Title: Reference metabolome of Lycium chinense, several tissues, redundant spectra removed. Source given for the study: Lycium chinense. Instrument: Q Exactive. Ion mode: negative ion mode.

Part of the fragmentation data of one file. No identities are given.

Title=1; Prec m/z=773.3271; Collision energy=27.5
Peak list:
61.9883  12
78.9591  10
79.9575  4
96.9602  100

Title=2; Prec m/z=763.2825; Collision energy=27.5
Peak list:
73.0294  18
99.0088  3
99.9258  10
116.9286  100
117.0193  33
117.9286  5

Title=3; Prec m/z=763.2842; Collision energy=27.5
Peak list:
59.0138  4
71.0138  4
73.0294  19
99.0088  3
99.9258  10
116.9286  100
117.0194  32
117.9286  6

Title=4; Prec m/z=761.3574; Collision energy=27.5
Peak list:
68.9957  90
112.9857  100

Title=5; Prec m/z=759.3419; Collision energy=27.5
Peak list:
68.9957  100
112.9857  99

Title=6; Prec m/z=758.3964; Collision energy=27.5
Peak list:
61.9883  100

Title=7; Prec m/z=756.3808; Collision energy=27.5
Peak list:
61.9883  100

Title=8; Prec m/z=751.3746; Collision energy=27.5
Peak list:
72.9931  3
75.0087  100
397.1353  6

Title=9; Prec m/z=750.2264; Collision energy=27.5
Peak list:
59.0138  5
61.9883  100
617.2047  4

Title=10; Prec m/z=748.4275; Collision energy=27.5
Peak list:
61.9883  100

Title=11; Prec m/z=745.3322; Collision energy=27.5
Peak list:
78.9591  9
79.9574  4
96.9601  100
96.9693  12

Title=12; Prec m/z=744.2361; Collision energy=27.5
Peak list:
61.9883  100

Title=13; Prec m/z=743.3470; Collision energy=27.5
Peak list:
68.9957  100
112.9857  93

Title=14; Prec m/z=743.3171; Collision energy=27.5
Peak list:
78.9590  11
79.9574  3
96.9602  100
96.9693  17

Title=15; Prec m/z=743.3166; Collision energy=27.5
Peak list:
78.9590  11
79.9573  3
96.9601  100
96.9692  14

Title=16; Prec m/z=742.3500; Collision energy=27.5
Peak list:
61.9883  100

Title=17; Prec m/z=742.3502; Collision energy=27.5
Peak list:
61.9883  100

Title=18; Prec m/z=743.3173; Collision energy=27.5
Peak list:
78.9590  12
96.9601  100
96.9693  16

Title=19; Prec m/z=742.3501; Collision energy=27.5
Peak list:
61.9883  100

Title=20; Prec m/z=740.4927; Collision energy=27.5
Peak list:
61.9883  100

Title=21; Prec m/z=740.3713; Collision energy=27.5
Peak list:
61.9883  100

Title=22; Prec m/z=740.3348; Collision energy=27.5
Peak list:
61.9883  100

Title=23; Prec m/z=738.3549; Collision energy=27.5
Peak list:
61.9883  100

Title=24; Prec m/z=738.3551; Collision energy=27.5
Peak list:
61.9883  100

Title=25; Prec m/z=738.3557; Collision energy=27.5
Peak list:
61.9883  100

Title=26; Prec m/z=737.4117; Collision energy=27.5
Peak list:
59.0138  33
61.9883  7
69.0345  4
71.0138  4
78.9591  3
101.0243  4
165.1284  5
181.1236  6
191.1078  10
197.1179  4
209.1182  100
210.1216  6
249.1859  65
250.1885  4
253.0928  7
277.2175  10
279.2330  4
445.2070  15
737.4075  9

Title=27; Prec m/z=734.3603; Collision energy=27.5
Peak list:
61.9883  100

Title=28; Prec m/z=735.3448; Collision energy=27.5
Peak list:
60.9931  15
61.9883  6
88.9881  100

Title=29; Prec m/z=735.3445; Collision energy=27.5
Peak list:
60.9931  18
88.9881  100
89.0244  4
703.3174  7

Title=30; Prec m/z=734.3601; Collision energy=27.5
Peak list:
61.9883  100
